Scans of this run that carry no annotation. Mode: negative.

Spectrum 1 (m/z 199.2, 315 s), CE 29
199.0 100%
183.0 1%
180.9 2%

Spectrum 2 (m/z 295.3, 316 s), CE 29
278.2 7%
277.2 44%
259.2 6%
252.3 17%
251.2 100%
235.1 7%
185.0 11%
170.8 4%
167.0 3%
156.0 5%
154.9 56%
151.0 21%
140.9 12%
138.9 12%
136.9 6%
124.9 12%

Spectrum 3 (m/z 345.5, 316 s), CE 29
332.4 7%
331.3 29%
314.2 22%
313.2 100%

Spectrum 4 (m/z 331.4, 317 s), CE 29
331.2 27%
314.3 24%
313.3 100%

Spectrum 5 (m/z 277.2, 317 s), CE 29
234.0 18%
233.0 100%

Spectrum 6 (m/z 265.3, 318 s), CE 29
265.1 3%
96.7 100%

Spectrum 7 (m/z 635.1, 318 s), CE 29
593.2 9%
575.0 4%
551.1 100%
533.2 4%
467.1 4%

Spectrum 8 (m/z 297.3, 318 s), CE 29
297.2 100%
280.2 4%
279.2 18%
278.0 2%
254.2 3%
253.2 17%
252.2 3%
233.2 4%
225.2 2%
212.1 2%
199.1 5%
198.0 7%
197.1 3%
184.0 15%
183.0 63%
169.9 4%
157.1 8%
155.0 3%
139.1 3%

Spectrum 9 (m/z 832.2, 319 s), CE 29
769.7 3%
756.4 29%
742.7 46%
741.8 97%
711.6 3%
700.7 54%
699.7 100%
697.4 20%
696.4 6%
670.5 41%

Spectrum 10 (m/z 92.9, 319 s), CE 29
92.8 100%
74.0 1%
71.9 1%
61.9 1%
59.9 1%

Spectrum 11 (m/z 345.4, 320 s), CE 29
332.3 8%
331.3 28%
314.2 23%
313.2 100%

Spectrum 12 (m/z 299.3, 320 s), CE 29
299.3 14%
297.6 19%
296.2 7%
283.3 4%
282.3 21%
281.2 70%
280.2 100%
279.3 7%
272.3 4%
271.2 16%
262.3 5%
255.1 4%
254.1 25%
253.2 32%
251.1 5%
238.3 4%
227.2 4%
221.9 4%
199.2 10%
173.4 5%
172.8 4%
172.0 58%
171.0 40%
169.0 4%
157.1 21%
155.1 11%
142.9 12%
126.9 6%

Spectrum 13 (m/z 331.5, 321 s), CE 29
331.2 24%
314.3 20%
313.4 100%

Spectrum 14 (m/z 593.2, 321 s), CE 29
551.0 100%
533.0 4%
509.0 51%
491.1 3%
467.1 4%
315.1 10%
240.9 6%

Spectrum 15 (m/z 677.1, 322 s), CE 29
635.1 7%
617.0 4%
592.9 100%
533.0 4%
509.2 8%

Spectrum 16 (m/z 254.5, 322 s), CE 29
254.2 100%
235.4 2%
234.4 21%
233.4 2%

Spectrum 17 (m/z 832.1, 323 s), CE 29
768.7 4%
742.8 49%
741.7 96%
700.7 53%
699.7 100%
670.6 27%

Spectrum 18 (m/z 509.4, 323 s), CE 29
254.3 93%
253.2 100%

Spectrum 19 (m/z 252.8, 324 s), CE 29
252.6 100%
235.1 3%
234.4 12%
233.4 45%
232.5 14%
224.8 1%
211.0 2%
209.3 7%
196.8 2%
151.0 2%
116.7 1%

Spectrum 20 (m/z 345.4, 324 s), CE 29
332.2 7%
331.2 28%
314.3 19%
313.4 100%

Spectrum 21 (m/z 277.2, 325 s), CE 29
275.2 22%
260.3 6%
259.2 39%
257.2 5%
234.2 20%
233.2 100%
179.0 4%

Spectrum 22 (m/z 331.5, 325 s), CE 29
331.3 24%
314.2 24%
313.3 100%

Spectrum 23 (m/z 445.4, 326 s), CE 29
428.3 5%
427.4 14%
416.4 12%
415.3 40%
332.3 5%
331.4 19%
314.4 22%
313.3 100%
295.2 5%
277.2 9%
191.0 12%

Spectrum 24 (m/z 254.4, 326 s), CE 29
254.4 100%
237.1 13%
236.1 6%
235.1 30%
234.2 32%
233.3 7%
225.2 2%
221.3 4%
209.3 3%
207.2 2%
195.9 1%
179.0 2%
155.0 2%
83.1 2%

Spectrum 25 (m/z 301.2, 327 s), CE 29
301.3 27%
287.1 15%
286.1 100%
285.4 10%
284.2 5%
283.3 24%
282.4 27%
281.6 12%
275.1 6%
274.3 11%
273.2 60%
272.3 33%
271.1 11%
270.2 7%
269.1 14%
264.3 9%
258.7 7%
257.1 27%
256.0 23%
255.4 43%
254.4 74%
253.5 44%
214.9 11%
213.1 46%
209.0 7%
186.9 6%
175.9 5%
168.9 62%

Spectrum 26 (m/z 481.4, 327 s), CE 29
253.1 15%
246.1 5%
245.0 100%
227.0 6%
152.9 14%

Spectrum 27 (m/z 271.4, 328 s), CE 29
253.2 4%
226.2 16%
225.2 100%

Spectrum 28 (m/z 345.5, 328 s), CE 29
332.4 7%
331.3 29%
314.3 21%
313.3 100%

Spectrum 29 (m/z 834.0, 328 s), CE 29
757.7 20%
756.5 53%
744.7 14%
743.7 43%
742.7 94%
741.7 25%
702.7 15%
701.8 44%
700.7 100%
699.7 27%
698.5 16%
697.5 53%
672.6 6%
671.6 31%
670.8 5%

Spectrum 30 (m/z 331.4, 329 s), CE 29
331.3 25%
314.4 20%
313.4 100%

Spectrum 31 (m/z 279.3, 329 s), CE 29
279.2 4%
276.2 4%
262.3 20%
261.2 100%
259.3 6%

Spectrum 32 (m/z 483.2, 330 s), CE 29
256.2 12%
255.2 100%
245.0 3%
227.0 14%
152.9 20%

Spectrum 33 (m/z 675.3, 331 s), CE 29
415.3 29%
397.1 100%
305.1 6%
287.1 4%
235.1 6%

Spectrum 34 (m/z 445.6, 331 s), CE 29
428.4 6%
427.4 15%
416.4 12%
415.4 37%
332.4 4%
331.4 18%
314.4 21%
313.3 100%
295.3 4%
191.0 13%

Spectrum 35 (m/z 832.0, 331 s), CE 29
742.9 45%
741.8 87%
700.8 47%
699.7 100%
670.6 15%
575.4 5%
571.2 5%
554.5 6%
553.3 25%
413.4 4%
391.3 13%
297.1 3%
277.1 4%
255.3 11%
241.0 5%

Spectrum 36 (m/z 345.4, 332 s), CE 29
332.3 7%
331.3 29%
314.3 25%
313.3 100%

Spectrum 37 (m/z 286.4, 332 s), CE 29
286.5 43%
268.3 3%
267.3 21%
266.4 100%
265.3 18%
240.3 22%
239.3 80%
228.1 5%
204.9 5%

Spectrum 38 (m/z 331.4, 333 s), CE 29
331.3 25%
314.3 23%
313.2 100%

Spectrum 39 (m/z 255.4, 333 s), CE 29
255.2 100%
238.2 2%
237.0 8%
211.0 1%

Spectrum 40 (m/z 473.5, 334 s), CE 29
473.4 100%
459.4 4%
458.4 18%
457.5 18%
444.4 2%
443.3 3%
416.2 1%
268.0 1%
267.0 5%
206.2 3%
205.1 18%

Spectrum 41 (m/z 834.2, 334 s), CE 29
757.7 15%
756.6 50%
744.8 10%
743.8 49%
742.8 96%
741.7 24%
702.7 13%
701.8 40%
700.8 100%
699.8 32%
698.5 18%
697.6 42%
672.7 7%
671.7 27%
671.0 8%
576.5 10%
575.3 5%
572.5 6%
555.4 7%
554.3 33%
553.3 23%
392.2 17%
391.2 20%
297.0 6%
277.2 6%
256.3 9%
255.3 12%
240.9 8%

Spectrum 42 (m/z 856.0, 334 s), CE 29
837.6 7%
819.6 7%
796.7 9%
795.6 9%
794.6 27%
793.5 47%
792.6 100%
791.8 16%
780.5 33%
778.6 14%
758.7 5%
734.7 21%
733.6 50%
726.4 5%
724.6 4%
721.2 7%
719.5 9%
709.5 4%
707.5 23%
694.9 14%
598.3 4%
576.5 10%
575.7 4%
557.6 4%
554.3 4%
553.3 11%
430.5 4%
297.2 4%

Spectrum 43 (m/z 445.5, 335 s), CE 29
428.4 5%
427.5 15%
416.4 14%
415.3 39%
332.3 4%
331.3 20%
314.3 21%
313.3 100%
295.4 6%
191.0 12%

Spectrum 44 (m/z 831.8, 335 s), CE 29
742.8 36%
741.8 86%
700.7 38%
699.7 100%
670.8 7%
575.4 11%
571.4 9%
554.4 11%
553.2 50%
413.3 4%
392.2 4%
391.1 27%
297.1 6%
277.2 6%
255.2 19%
240.9 9%

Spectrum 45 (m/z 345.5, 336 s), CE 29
332.2 7%
331.3 28%
314.3 24%
313.3 100%

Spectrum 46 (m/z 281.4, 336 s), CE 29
281.3 69%
264.2 19%
263.3 100%
262.3 10%
261.2 5%
219.2 3%

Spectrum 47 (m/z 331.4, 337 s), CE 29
331.4 25%
314.3 22%
313.3 100%

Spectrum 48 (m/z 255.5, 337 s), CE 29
255.3 100%
241.0 1%
238.2 3%
237.2 18%
236.0 1%
234.4 3%
226.1 2%
225.0 1%
224.0 1%
222.8 2%
211.8 1%
210.9 2%
208.9 1%

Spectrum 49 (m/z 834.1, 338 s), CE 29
757.5 3%
756.5 36%
744.8 13%
743.7 46%
742.8 82%
742.0 29%
702.8 12%
701.7 44%
700.7 100%
699.6 28%
698.5 6%
697.5 29%
671.4 29%
554.5 9%
553.4 5%

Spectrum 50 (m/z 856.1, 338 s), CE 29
837.3 4%
795.8 5%
794.6 15%
793.6 15%
792.5 48%
780.6 100%
779.9 17%
778.6 5%
734.6 8%
733.6 17%
722.5 3%
721.7 22%
707.5 13%
695.6 18%
577.3 5%
415.1 3%
285.2 7%

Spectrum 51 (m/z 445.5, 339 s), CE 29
428.4 5%
427.5 14%
416.4 12%
415.4 39%
332.3 4%
331.3 19%
314.3 17%
313.4 100%
295.4 5%
191.0 12%

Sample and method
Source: Nicotiana tabacum
Method: LC-MS negative ion mode, Thermo LTQ
Strain: White Burley
Material: leaf
Data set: M-CMV infected Nicotiana tabacum
Repository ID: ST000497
